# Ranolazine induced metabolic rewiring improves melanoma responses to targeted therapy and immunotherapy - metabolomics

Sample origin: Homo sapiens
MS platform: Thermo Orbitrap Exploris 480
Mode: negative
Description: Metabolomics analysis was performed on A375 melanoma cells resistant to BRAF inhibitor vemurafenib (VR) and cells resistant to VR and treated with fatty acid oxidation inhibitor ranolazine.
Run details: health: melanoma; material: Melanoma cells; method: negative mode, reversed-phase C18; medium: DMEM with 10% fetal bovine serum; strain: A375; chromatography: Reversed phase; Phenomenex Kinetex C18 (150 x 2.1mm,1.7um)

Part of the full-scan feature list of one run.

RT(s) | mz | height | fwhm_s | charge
199 | 740.524 | 5.2e5 | 1 | 1
199 | 104.331 | 4.8e5 | 4 | -
199 | 473.385 | 4.5e5 | 1 | -
199 | 746.513 | 4.1e5 | 2 | -
199 | 714.509 | 4.0e5 | 1 | -
199 | 98.320 | 4.0e5 | 2 | -
199 | 194.049 | 3.9e5 | 6 | -
199 | 764.524 | 3.7e5 | 2 | 1
199 | 83.169 | 3.7e5 | 1 | -
199 | 785.670 | 3.5e5 | 2 | 1
199 | 750.545 | 3.2e5 | 4 | -
199 | 772.529 | 2.9e5 | 3 | -
199 | 617.482 | 2.7e5 | 3 | -
199 | 395.258 | 2.6e5 | 4 | -
199 | 762.508 | 2.3e5 | 2 | 1
199 | 728.524 | 2.3e5 | 2 | -
199 | 79.513 | 2.1e5 | 1 | -
199 | 477.289 | 2.0e5 | 1 | -
199 | 720.498 | 1.9e5 | 3 | -
199 | 85.949 | 1.9e5 | 1 | -
199 | 831.694 | 1.8e5 | 2 | 1
199 | 683.583 | 1.8e5 | 2 | -
199 | 683.565 | 1.5e5 | 2 | -
199 | 788.523 | 1.5e5 | 2 | -
199 | 873.650 | 1.5e5 | 3 | -
199 | 901.581 | 1.4e5 | 3 | -
199 | 672.498 | 1.3e5 | 2 | -
199 | 738.508 | 1.3e5 | 3 | -
199 | 712.492 | 1.1e5 | 3 | -
199 | 104.330 | 1.1e5 | 4 | -
199 | 104.582 | 1.0e5 | 4 | -
199 | 736.492 | 9.2e4 | 4 | -
199 | 757.566 | 9.1e4 | 2 | -
199 | 718.530 | 8.3e4 | 3 | -
199 | 688.492 | 7.7e4 | 5 | -
199 | 80.280 | 6.1e4 | 2 | -
199 | 420.296 | 5.5e5 | 3 | -
199 | 698.513 | 1.4e5 | 3 | -
199 | 298.156 | 1.1e5 | 4 | -
199 | 752.524 | 1.0e5 | 3 | -
199 | 260.128 | 8.6e4 | 2 | -
199 | 829.522 | 7.7e4 | 4 | -
199 | 137.987 | 1.0e5 | 5 | -
199 | 80.917 | 9.4e4 | 8 | -
199 | 149.995 | 8.0e4 | 6 | -
199 | 187.098 | 5.5e4 | 2 | -
200 | 227.400 | 6.6e5 | 2 | -
200 | 201.077 | 6.2e4 | 4 | -
200 | 627.557 | 6.0e5 | 3 | 1
200 | 394.298 | 8.0e4 | 2 | -
201 | 269.249 | 6.7e5 | 3 | 1
201 | 152.002 | 1.0e5 | 12 | -
201 | 160.911 | 7.2e4 | 3 | -
201 | 168.989 | 6.4e4 | 6 | -
201 | 417.358 | 7.7e4 | 2 | -
201 | 779.572 | 5.4e4 | 2 | -
201 | 83.025 | 5.8e5 | 5 | -
201 | 111.000 | 7.7e4 | 8 | -
201 | 276.054 | 5.2e4 | 2 | -
201 | 718.530 | 4.8e4 | 6 | -
202 | 441.263 | 2.2e5 | 4 | -
202 | 655.455 | 1.4e5 | 2 | -
202 | 465.307 | 7.1e4 | 11 | -
202 | 133.992 | 7.1e4 | 3 | -
202 | 752.523 | 6.6e4 | 2 | -
202 | 515.282 | 6.0e4 | 4 | -
202 | 736.529 | 5.5e4 | 3 | -
202 | 98.025 | 5.4e4 | 3 | -
202 | 266.151 | 5.1e4 | 2 | -
202 | 237.098 | 5.1e4 | 1 | -
202 | 160.937 | 5.0e4 | 2 | -
202 | 273.098 | 4.8e4 | 2 | -
202 | 588.342 | 3.9e5 | 10 | -
202 | 654.462 | 1.9e5 | 2 | -
202 | 571.326 | 1.0e5 | 3 | -
202 | 585.360 | 9.1e4 | 3 | -
202 | 787.532 | 9.1e4 | 4 | -
202 | 810.528 | 9.0e4 | 4 | -
202 | 443.259 | 8.8e4 | 4 | -
202 | 399.252 | 7.5e4 | 15 | -
202 | 611.330 | 5.7e4 | 3 | -
202 | 106.041 | 1.4e5 | 1 | -
202 | 117.019 | 7.4e4 | 2 | -
202 | 239.060 | 5.8e4 | 4 | -
202 | 257.103 | 5.4e4 | 2 | -
203 | 653.573 | 7.4e4 | 2 | -
203 | 732.439 | 5.6e4 | 3 | -
203 | 145.051 | 5.1e4 | 6 | -
203 | 295.264 | 1.1e5 | 2 | -
203 | 116.931 | 1.1e5 | 2 | -
203 | 421.300 | 5.5e4 | 5 | -
203 | 677.449 | 5.0e4 | 9 | -
203 | 395.257 | 8.1e4 | 3 | -
204 | 131.990 | 6.3e4 | 5 | -
204 | 98.320 | 1.3e5 | 4 | -
204 | 861.550 | 6.3e4 | 5 | -
204 | 172.958 | 5.9e4 | 7 | -
204 | 125.900 | 6.0e4 | 3 | -
204 | 309.174 | 4.9e4 | 6 | -
205 | 125.900 | 5.3e4 | 1 | -
205 | 160.937 | 5.1e4 | 4 | -
205 | 128.010 | 4.7e5 | 4 | -
205 | 444.245 | 7.3e4 | 7 | -
205 | 418.344 | 9.5e4 | 5 | -
205 | 122.976 | 9.4e4 | 17 | -
205 | 248.973 | 1.6e5 | 23 | -
206 | 106.041 | 1.2e5 | 2 | -
206 | 445.239 | 1.4e5 | 5 | 1
206 | 513.356 | 8.3e4 | 7 | -
206 | 473.385 | 6.0e5 | 5 | -
206 | 449.340 | 5.3e5 | 4 | -
206 | 589.336 | 5.2e5 | 3 | 1
206 | 443.242 | 4.3e5 | 4 | -
206 | 653.459 | 4.1e5 | 6 | -
206 | 821.647 | 3.3e5 | 6 | 1
206 | 863.565 | 3.2e5 | 6 | 1
206 | 569.329 | 2.9e5 | 8 | 1
206 | 180.034 | 2.7e5 | 9 | -
206 | 485.272 | 2.1e5 | 3 | 1
206 | 365.164 | 1.6e5 | 6 | -
206 | 755.527 | 1.5e5 | 5 | 1
206 | 647.306 | 1.0e5 | 2 | 1
206 | 513.366 | 9.3e4 | 1 | -
206 | 731.436 | 9.3e4 | 5 | -
206 | 393.256 | 8.9e4 | 1 | -
206 | 459.369 | 8.0e4 | 3 | -
206 | 598.497 | 7.0e4 | 1 | -
206 | 398.258 | 7.0e4 | 5 | -
206 | 452.341 | 6.6e4 | 3 | -
206 | 835.533 | 6.5e4 | 11 | -
206 | 171.067 | 6.1e4 | 2 | -
206 | 597.350 | 6.1e4 | 8 | -
206 | 266.151 | 6.0e4 | 2 | -
206 | 411.234 | 5.8e4 | 5 | -
206 | 733.434 | 5.3e4 | 4 | -
206 | 241.996 | 5.3e4 | 1 | -
206 | 241.074 | 5.2e4 | 3 | -
206 | 299.045 | 5.0e4 | 7 | -
207 | 451.338 | 1.6e5 | 4 | -
207 | 389.325 | 7.6e4 | 7 | -
207 | 112.986 | 6.3e5 | 3 | -
207 | 474.388 | 1.7e5 | 5 | -
207 | 681.480 | 5.6e4 | 11 | -
207 | 429.244 | 4.8e4 | 5 | -
208 | 106.041 | 4.7e5 | 1 | -
208 | 450.344 | 1.3e5 | 4 | -
208 | 99.020 | 4.9e4 | 1 | -
208 | 127.001 | 2.6e5 | 9 | -
208 | 134.866 | 5.6e4 | 4 | -
209 | 538.387 | 5.9e4 | 6 | -
210 | 512.362 | 5.9e5 | 17 | -
210 | 365.247 | 5.8e5 | 15 | 1
210 | 391.306 | 4.4e5 | 13 | -
210 | 614.358 | 4.1e5 | 6 | 1
210 | 391.315 | 3.0e5 | 18 | -
210 | 429.213 | 2.9e5 | 1 | 1
210 | 704.569 | 2.7e5 | 9 | 1
210 | 397.254 | 1.9e5 | 19 | -
210 | 702.597 | 1.7e5 | 3 | -
210 | 143.991 | 1.5e5 | 12 | -
210 | 596.348 | 1.5e5 | 9 | -
210 | 680.478 | 1.4e5 | 9 | -
210 | 470.261 | 1.0e5 | 5 | -
210 | 544.450 | 1.0e5 | 5 | 1
210 | 848.666 | 9.4e4 | 4 | 1
210 | 248.080 | 8.9e4 | 2 | -
210 | 306.201 | 8.5e4 | 10 | -
210 | 656.459 | 7.4e4 | 7 | -
210 | 392.284 | 6.9e4 | 9 | -
210 | 757.524 | 6.7e4 | 1 | -
210 | 585.528 | 6.6e4 | 2 | -
210 | 307.194 | 5.1e4 | 6 | -
210 | 681.552 | 4.9e4 | 2 | -
210 | 579.357 | 4.9e4 | 8 | -
210 | 223.020 | 4.8e4 | 9 | -
210 | 327.180 | 4.8e4 | 6 | -
210 | 161.914 | 2.0e5 | 18 | -
210 | 119.947 | 1.9e5 | 11 | -
210 | 71.014 | 1.7e5 | 23 | -
210 | 446.170 | 1.3e5 | 3 | -
211 | 631.341 | 2.6e5 | 2 | 1
211 | 641.370 | 5.3e4 | 2 | -
212 | 135.895 | 5.5e5 | 3 | -
212 | 655.385 | 2.9e5 | 2 | 1
212 | 137.892 | 1.7e5 | 13 | -
212 | 658.360 | 8.8e4 | 3 | -
212 | 121.944 | 4.9e4 | 15 | -
212 | 389.326 | 6.6e4 | 3 | -
212 | 367.270 | 6.1e4 | 8 | -
212 | 302.073 | 5.7e4 | 12 | -
213 | 146.966 | 1.1e5 | 10 | -
213 | 367.215 | 5.9e4 | 11 | -
213 | 824.647 | 8.2e4 | 4 | -
213 | 487.268 | 5.8e4 | 8 | -
213 | 329.288 | 4.9e4 | 8 | -
214 | 106.041 | 2.4e5 | 1 | -
214 | 90.010 | 8.4e4 | 1 | -
214 | 112.986 | 5.4e5 | 2 | -
214 | 128.010 | 5.0e5 | 15 | -
214 | 132.900 | 2.3e5 | 14 | -
